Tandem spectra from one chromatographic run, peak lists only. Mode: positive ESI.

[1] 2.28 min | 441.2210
439.217 56
412.159 48
338.118 52
331.135 52
305.963 54
298.124 100
291.075 50
272.063 54
263.091 48
260.167 58
256.177 48
237.042 46
229.057 46
214.131 54
209.110 50
205.089 56
202.075 54
193.032 48
143.030 46
123.041 70
120.086 48
89.042 48

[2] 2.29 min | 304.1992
302.196 11
288.142 13
287.136 100
226.115 8
214.091 11
209.059 8
205.097 13
189.074 15
188.072 14
187.153 8
179.048 29
172.119 8
171.114 7
170.060 13
162.021 17
160.092 11
159.091 48
144.082 10
137.059 8
132.079 26
130.064 11
118.064 19

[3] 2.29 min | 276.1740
259.136 10
258.133 47
252.038 3
240.121 7
239.139 3
237.198 3
213.130 3
212.127 18
203.073 3
175.113 3
175.042 3
163.143 3
149.061 5
148.061 100
136.062 3
131.053 4
130.049 28
129.068 3
112.085 7
111.080 28
103.993 3
102.054 8

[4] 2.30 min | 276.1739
260.140 11
259.137 10
258.133 100
243.118 8
240.124 7
213.127 9
212.129 15
202.052 6
195.103 6
193.119 6
192.086 7
189.078 6
183.075 6
149.064 15
148.060 98
147.077 7
146.046 6
131.057 10
130.049 49
112.083 10
111.081 22
102.056 20

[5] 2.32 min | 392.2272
377.181 15
376.198 11
285.799 11
279.105 12
261.089 13
249.105 10
243.134 52
240.141 14
239.140 35
218.089 12
215.140 21
213.109 13
209.101 10
189.078 13
185.166 15
157.083 13
156.076 100
130.051 12
128.105 14
111.080 14
110.072 20
105.042 11

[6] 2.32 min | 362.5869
360.215 11
357.208 11
354.215 12
353.153 11
348.220 12
345.137 31
343.149 13
327.128 11
318.111 11
311.132 11
289.150 11
210.083 11
204.137 12
201.124 15
179.114 11
164.079 33
163.074 100
127.087 10
124.039 11
106.049 13
105.033 32
101.072 11

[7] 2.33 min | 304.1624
302.193 5
289.150 4
288.108 5
269.148 6
258.127 6
242.101 6
241.094 6
237.885 4
197.038 4
189.127 6
185.062 4
183.025 4
175.086 12
162.021 8
159.063 4
158.058 11
148.079 4
147.077 22
131.070 18
130.065 100
129.066 11
120.062 4

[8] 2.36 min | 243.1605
241.141 55
227.128 5
227.102 7
225.123 8
222.079 5
211.135 14
204.999 6
199.131 7
198.135 15
197.128 100
193.115 5
183.098 8
175.105 5
169.124 16
159.006 6
155.077 5
153.092 10
151.112 9
149.097 6
133.102 5
132.102 62
127.067 6

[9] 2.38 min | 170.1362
160.081 4
159.048 4
153.112 12
152.106 100
141.092 4
140.071 4
135.083 4
134.094 7
128.110 7
128.051 4
127.099 4
126.089 4
124.113 10
117.070 4
115.061 4
112.074 14
111.042 5
110.095 6
110.059 8
109.065 6
97.990 4
88.013 3

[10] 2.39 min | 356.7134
355.178 12
348.665 24
348.162 45
283.135 12
276.132 29
273.113 10
255.110 10
243.055 12
184.154 34
181.065 12
175.118 10
171.099 14
166.084 13
165.104 13
163.075 25
131.053 13
121.084 15
120.080 100
116.071 12
115.087 21
105.035 34
103.055 10

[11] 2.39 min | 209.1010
207.098 100
207.065 34
202.055 40
190.126 37
189.130 51
168.105 34
167.106 34
167.063 34
158.114 37
154.058 52
153.090 34
149.096 49
149.059 61
147.118 39
135.122 37
120.090 43
119.088 36
111.968 34
110.081 36
109.067 43
105.031 51
101.092 37

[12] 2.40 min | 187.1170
185.158 7
185.080 6
170.059 5
169.135 4
169.087 12
151.075 24
141.092 16
139.077 6
135.078 7
125.097 5
124.082 11
123.080 100
121.095 5
109.063 7
107.084 8
105.070 20
103.068 5
103.053 4
102.100 10
101.093 12
96.088 7
95.085 13

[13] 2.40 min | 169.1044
167.127 8
158.024 9
154.162 11
153.060 8
152.107 100
152.061 10
151.073 15
149.102 9
144.002 8
142.142 10
135.079 9
131.053 9
125.093 13
124.113 8
123.079 39
121.100 10
111.043 13
109.065 14
105.069 20
102.027 10
95.084 15
94.074 8

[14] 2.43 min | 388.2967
373.234 3
372.232 18
371.228 100
327.201 8
309.188 3
283.175 9
265.164 5
239.151 3
221.138 8
207.134 2
178.117 3
177.111 25
133.086 38

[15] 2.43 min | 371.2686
369.166 8
369.131 5
327.205 11
283.177 8
274.987 4
265.166 8
259.082 4
239.147 6
222.147 7
221.138 16
195.122 6
185.081 4
179.115 4
178.116 5
177.112 71
175.096 5
151.097 10
147.069 4
134.087 13
133.086 100
117.055 4
89.059 6

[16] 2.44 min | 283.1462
281.141 100
265.143 44
259.116 48
251.117 36
249.148 39
247.146 39
246.087 41
237.156 38
212.099 36
211.090 58
211.070 36
197.123 35
193.049 36
187.074 44
177.148 35
170.979 41
165.089 47
159.078 39
130.062 47
125.097 59
113.128 38
107.089 45

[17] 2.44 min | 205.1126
197.022 44
195.071 50
189.044 44
187.101 54
185.070 48
185.040 50
183.077 67
179.000 46
177.015 46
171.105 100
170.124 52
167.135 58
165.098 46
163.027 44
150.096 48
149.102 44
139.990 54
139.049 56
127.051 52
113.033 60
105.030 44
101.993 44

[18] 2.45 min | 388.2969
373.234 9
372.231 22
371.228 100
354.214 3
353.215 6
331.106 4
328.214 3
327.199 12
283.173 6
275.132 3
243.123 3
239.146 5
221.141 12
215.140 6
189.121 3
184.078 4
178.116 4
177.112 29
176.809 3
146.054 3
134.090 4
133.086 29

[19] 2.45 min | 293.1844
282.071 7
277.129 20
276.124 48
261.060 8
244.132 6
208.989 6
207.077 6
179.047 12
173.103 9
165.115 6
164.018 8
163.024 11
162.022 100
155.106 6
149.984 6
145.057 9
144.008 19
135.081 7
134.020 6
128.069 6
116.016 23
105.036 8

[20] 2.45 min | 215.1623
213.120 18
207.128 22
200.130 18
199.096 18
198.126 18
198.053 16
197.117 16
180.070 19
179.108 18
179.063 18
175.034 17
155.108 100
154.125 52
142.135 16
141.054 16
140.059 19
139.076 18
139.052 18
137.097 18
135.079 15
96.086 16
95.087 20

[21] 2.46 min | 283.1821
281.138 100
281.102 33
265.138 61
247.045 37
221.075 23
209.073 24
209.027 25
185.078 23
182.109 24
165.051 28
164.985 22
164.118 23
142.057 23
133.101 27
129.070 23
129.036 23
125.038 24
123.113 26
123.087 24
105.034 25
95.087 24
93.043 22

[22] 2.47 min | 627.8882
593.491 17
577.277 20
551.289 18
541.206 20
518.624 27
482.759 20
480.222 18
415.212 22
411.701 24
369.182 17
366.130 19
365.134 17
352.164 17
347.676 23
339.106 18
311.151 19
298.144 23
284.153 25
283.152 100
282.138 18
265.138 18
226.124 23

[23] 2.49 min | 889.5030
887.212 8
886.904 9
882.120 10
762.979 9
709.420 9
697.114 9
632.551 9
579.161 8
549.664 8
549.159 8
445.204 42
283.151 12
266.145 33
265.144 100
247.131 10
242.076 8
218.118 11
201.133 9
193.084 21
193.041 9
167.127 9
129.063 8

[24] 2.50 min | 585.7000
579.283 34
545.301 27
530.297 29
458.208 41
425.181 27
365.138 43
352.164 51
337.106 34
324.114 27
323.149 31
298.143 30
283.147 40
253.095 38
221.073 32
217.080 33
207.102 35
203.066 31
199.069 42
189.087 40
169.096 28
129.102 100
98.060 29

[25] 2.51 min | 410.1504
404.226 11
393.282 14
392.096 27
364.099 14
317.060 13
308.079 14
307.075 62
264.033 66
236.040 13
234.865 11
234.079 34
233.070 14
232.064 88
226.173 12
211.021 17
204.064 17
184.076 22
179.025 10
177.032 100
162.017 12
130.049 30
103.056 12

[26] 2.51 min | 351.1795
344.195 73
331.207 68
331.059 57
317.165 62
266.085 62
260.180 54
252.181 70
251.046 62
236.113 59
226.073 73
213.152 68
210.101 54
202.047 62
201.025 73
197.084 57
189.124 54
182.029 57
164.075 57
132.102 57
120.060 57
110.975 51
110.068 100

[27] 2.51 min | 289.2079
273.170 14
272.166 12
271.164 100
254.137 22
253.153 18
244.098 10
226.142 15
226.113 10
199.112 8
179.119 8
173.056 15
147.076 73
145.058 14
142.122 32
137.094 7
130.071 13
130.049 71
129.066 42
126.102 12
125.096 92
102.076 8
101.072 17

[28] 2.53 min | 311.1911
309.161 71
309.131 100
293.149 98
291.263 60
273.143 55
257.178 57
252.080 67
250.079 62
234.110 55
213.131 60
211.164 57
204.129 60
194.048 60
172.111 55
169.058 60
161.098 52
151.038 100
149.059 71
146.063 55
127.069 55
110.946 60
107.049 64

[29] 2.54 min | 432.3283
417.257 2
416.258 19
415.254 100
371.227 6
327.201 6
309.190 2
265.164 5
222.140 2
221.138 7
178.115 2
177.112 26
133.086 31

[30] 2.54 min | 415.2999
401.158 5
399.160 7
374.294 5
372.236 6
371.229 7
332.693 5
328.200 6
327.199 10
309.190 5
266.098 5
265.166 15
239.149 9
221.137 21
179.047 4
178.114 15
177.111 56
175.100 5
134.090 13
133.086 100
131.070 6
129.103 7
89.057 7

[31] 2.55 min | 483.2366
481.663 31
480.743 31
477.422 38
433.171 31
372.166 29
362.136 32
334.112 31
315.121 69
303.091 33
297.112 76
281.138 53
219.076 28
196.094 32
195.082 41
194.074 41
147.043 28
140.146 31
138.060 44
137.060 100
133.048 28
124.044 35
107.046 28

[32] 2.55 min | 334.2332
332.192 13
270.142 12
250.106 18
250.070 10
247.161 25
228.044 10
220.181 9
201.123 14
179.066 10
175.072 14
173.131 24
167.079 12
161.133 13
160.133 35
160.058 10
152.066 10
151.062 9
150.063 31
149.059 100
147.078 11
128.102 9
105.033 37

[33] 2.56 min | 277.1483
260.189 7
257.248 8
247.053 6
232.113 9
231.112 19
229.038 7
209.061 6
207.062 9
195.045 8
186.094 10
184.111 6
183.103 6
167.090 8
166.086 33
130.086 6
129.101 10
121.084 8
120.080 100
119.090 6
118.063 7
111.091 6
103.054 22

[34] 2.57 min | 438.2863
381.227 67
349.149 64
303.091 67
293.129 77
288.111 74
279.193 64
277.117 62
270.080 74
247.070 69
238.063 64
233.075 62
229.069 62
225.111 100
213.119 67
184.157 62
176.051 69
159.091 67
151.060 62
148.043 62
121.031 64
111.080 67
103.054 62

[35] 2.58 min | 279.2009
262.101 10
247.051 18
229.040 10
225.153 8
225.093 17
211.072 8
207.139 15
184.152 11
166.085 45
163.077 12
160.050 10
155.049 8
153.089 12
146.069 9
143.090 8
135.083 10
132.102 11
123.041 8
120.080 100
115.044 8
107.050 7
103.053 17

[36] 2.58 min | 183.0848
181.048 12
167.104 4
165.090 4
160.065 4
156.076 12
156.031 4
155.070 53
141.050 8
140.047 35
139.930 4
131.042 4
126.025 4
125.024 4
124.047 12
123.044 100
119.090 4
116.065 4
108.018 5
107.089 3
101.096 5
97.027 4
95.048 15

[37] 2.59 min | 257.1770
240.121 16
237.149 10
233.064 9
225.037 12
221.126 8
212.122 9
211.145 11
205.121 8
201.184 8
148.081 11
147.076 62
131.053 11
130.120 8
130.083 9
130.049 100
129.065 35
128.107 20
112.083 17
111.079 57
101.068 12
99.041 10
95.085 8

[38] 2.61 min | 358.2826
356.190 7
346.205 6
342.212 10
341.218 22
329.119 6
295.134 6
293.146 7
264.085 6
256.107 7
251.115 6
243.041 9
205.124 6
201.160 6
177.116 9
163.075 100
149.065 12
147.100 16
133.086 17
109.065 6
105.032 33
103.075 25
91.059 6

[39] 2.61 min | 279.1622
277.099 66
251.105 56
250.167 59
234.076 59
231.052 59
220.139 56
213.111 63
209.156 59
203.082 59
194.075 59
179.060 54
169.057 100
167.129 54
167.073 63
165.064 66
164.085 61
149.025 68
144.114 54
120.082 78
109.065 63
105.031 56
99.065 61

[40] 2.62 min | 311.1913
309.127 100
309.084 27
295.240 23
294.132 67
293.145 33
261.139 45
254.963 24
251.139 25
247.079 24
223.162 25
195.107 23
189.075 24
185.135 24
169.052 31
149.060 23
143.118 22
143.094 25
125.093 27
119.050 24
111.118 25
111.045 27
105.029 23

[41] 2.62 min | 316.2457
283.152 6
281.149 6
279.132 5
258.137 4
257.178 4
257.135 9
253.046 5
237.158 5
211.104 4
195.068 5
185.126 5
184.130 4
183.041 5
169.122 7
157.113 4
155.106 12
150.062 9
149.060 100
144.108 5
141.091 8
106.036 4
105.034 31

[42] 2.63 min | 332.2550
317.225 7
316.209 23
313.137 9
277.710 7
277.123 12
237.089 9
228.080 7
221.096 8
219.131 6
210.069 6
207.079 6
201.125 11
191.049 7
182.104 6
173.129 8
163.035 6
150.063 10
149.059 100
147.076 9
127.085 6
115.044 6
105.032 13

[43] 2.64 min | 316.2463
283.153 6
271.706 5
259.203 5
257.137 6
238.115 5
218.121 5
216.079 4
205.095 7
188.065 4
185.094 4
174.120 5
173.117 8
160.073 5
157.136 7
155.107 7
150.062 19
149.059 100
144.101 4
143.049 7
130.058 5
106.040 11
105.033 22

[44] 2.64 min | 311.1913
309.139 49
295.133 66
294.132 99
293.183 56
293.142 41
277.121 100
275.201 49
259.106 54
257.156 43
245.141 37
225.105 44
224.086 60
217.147 41
217.094 43
211.070 72
201.084 38
155.062 46
151.111 38
151.042 60
116.020 35
112.991 38
96.936 35

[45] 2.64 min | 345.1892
329.171 13
303.086 8
254.098 8
245.180 8
240.131 10
214.154 8
213.159 24
211.075 8
209.116 10
202.062 13
185.164 32
183.068 8
181.049 14
164.081 21
163.076 100
151.042 12
130.060 9
123.048 8
116.048 7
111.079 8
106.035 28
105.033 32

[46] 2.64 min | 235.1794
233.123 8
226.169 7
225.087 7
218.146 17
217.144 46
217.086 7
177.063 15
176.933 7
167.129 8
166.036 8
158.069 9
156.111 7
145.064 7
143.105 23
133.105 7
126.100 14
125.096 100
119.090 7
107.084 22
102.044 7
97.101 12
95.096 8

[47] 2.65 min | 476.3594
461.283 5
460.283 21
459.279 100
415.251 3
371.227 7
353.215 4
327.202 4
309.194 5
265.164 5
239.151 2
221.138 17
178.114 4
177.111 24
134.088 3
133.085 27
131.070 4

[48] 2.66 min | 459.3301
450.847 8
416.252 11
415.248 22
371.230 11
369.654 7
283.178 16
265.165 17
241.097 7
222.144 15
221.138 24
219.117 7
201.132 13
177.112 69
175.096 8
171.121 7
143.080 7
137.061 7
134.092 8
133.085 100
95.087 7
94.039 8
89.059 9

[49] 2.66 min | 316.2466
301.152 12
297.181 32
283.151 12
270.119 14
257.138 17
230.113 8
205.097 37
188.072 10
173.116 20
160.077 7
159.091 24
155.106 19
151.071 9
150.062 17
149.060 100
147.075 22
137.059 8
132.081 11
130.056 8
129.066 7
106.035 8
105.033 47

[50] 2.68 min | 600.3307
462.114 3
365.143 3
268.124 10
267.122 47
252.129 3
251.126 5
250.115 20
249.112 100
233.116 3
231.100 5
221.117 3
219.102 3
204.076 7
189.091 4
187.075 3
172.087 3
171.083 4
159.079 5
145.063 3
143.082 3
129.071 3
120.079 5

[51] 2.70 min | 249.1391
231.103 100
221.111 36
219.098 44
204.079 76
190.096 31
189.089 34
187.075 69
184.047 33
173.059 39
171.043 34
161.095 30
161.055 36
160.052 37
157.065 32
145.066 58
144.057 36
143.082 61
141.069 53
129.070 47
128.061 91
117.069 29
115.054 67

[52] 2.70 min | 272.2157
267.062 17
219.070 17
213.112 100
213.053 20
201.065 49
193.123 16
182.066 19
181.091 16
178.062 17
145.104 21
144.100 41
142.123 30
141.031 21
130.051 67
129.087 16
129.066 18
127.071 18
125.095 27
124.006 26
116.012 17
111.081 16
101.072 19

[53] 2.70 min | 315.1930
313.153 11
281.136 8
279.141 31
271.110 8
257.138 18
238.095 10
237.091 13
236.077 15
227.111 10
225.094 16
211.079 9
167.088 10
166.084 19
161.093 10
155.106 16
151.038 24
149.060 100
123.082 8
120.080 77
119.073 8
105.033 38
103.055 20

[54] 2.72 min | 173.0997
171.103 37
159.103 29
156.966 31
155.109 45
155.069 85
153.984 31
152.056 40
152.039 34
137.096 29
133.052 31
132.002 37
131.004 22
127.069 29
124.011 29
117.936 29
117.098 29
116.964 38
112.052 31
111.044 100
101.059 28

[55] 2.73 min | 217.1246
201.087 7
199.095 12
189.093 7
188.076 6
184.154 10
182.139 8
179.002 6
177.076 7
174.084 7
173.079 100
159.073 5
156.075 15
155.070 77
138.064 5
131.044 6
130.060 5
127.076 12
122.063 5
112.045 5
111.985 6
111.044 38
101.100 6

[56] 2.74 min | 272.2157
258.710 16
249.117 22
240.110 12
215.114 12
214.115 23
213.160 10
213.112 100
175.816 11
174.060 12
167.134 12
166.090 12
157.092 11
156.088 22
154.953 10
144.100 18
142.123 11
139.108 10
129.089 10
116.068 15
115.035 10
111.079 30
101.092 11

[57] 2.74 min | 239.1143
237.109 45
229.093 38
221.126 36
219.102 59
209.144 61
201.185 33
200.138 35
199.128 33
181.080 35
181.048 39
179.071 35
178.120 32
171.145 32
165.092 32
164.075 36
151.072 38
135.120 32
128.104 43
125.095 49
117.038 35
111.081 100
100.113 32

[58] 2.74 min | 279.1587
270.851 7
262.102 11
261.122 7
259.142 7
252.111 8
233.125 7
229.912 7
225.126 9
218.126 7
201.089 6
191.150 7
190.118 6
182.059 13
169.058 100
165.087 6
162.021 10
152.033 31
151.047 21
142.014 13
131.057 8
129.070 6
125.007 7

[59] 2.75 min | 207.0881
192.041 25
184.159 2
179.069 11
177.044 4
176.042 18
175.039 100
164.044 3
157.039 6
149.024 3
148.049 5
147.044 42
135.048 3
134.035 3
121.103 3
121.029 5
120.050 5
119.049 38
118.041 7
117.033 4
106.038 3
91.054 3
89.038 3

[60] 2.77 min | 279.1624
271.126 2
263.104 3
262.104 23
261.121 6
252.112 2
239.085 2
237.090 3
234.110 4
223.107 2
217.126 2
170.064 7
170.043 3
169.058 100
153.016 2
152.058 4
152.030 30
151.047 18
147.050 2
124.036 5
123.051 5
111.079 6

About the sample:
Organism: Homo sapiens
Acquired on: maXis
Material: skin swab
Title: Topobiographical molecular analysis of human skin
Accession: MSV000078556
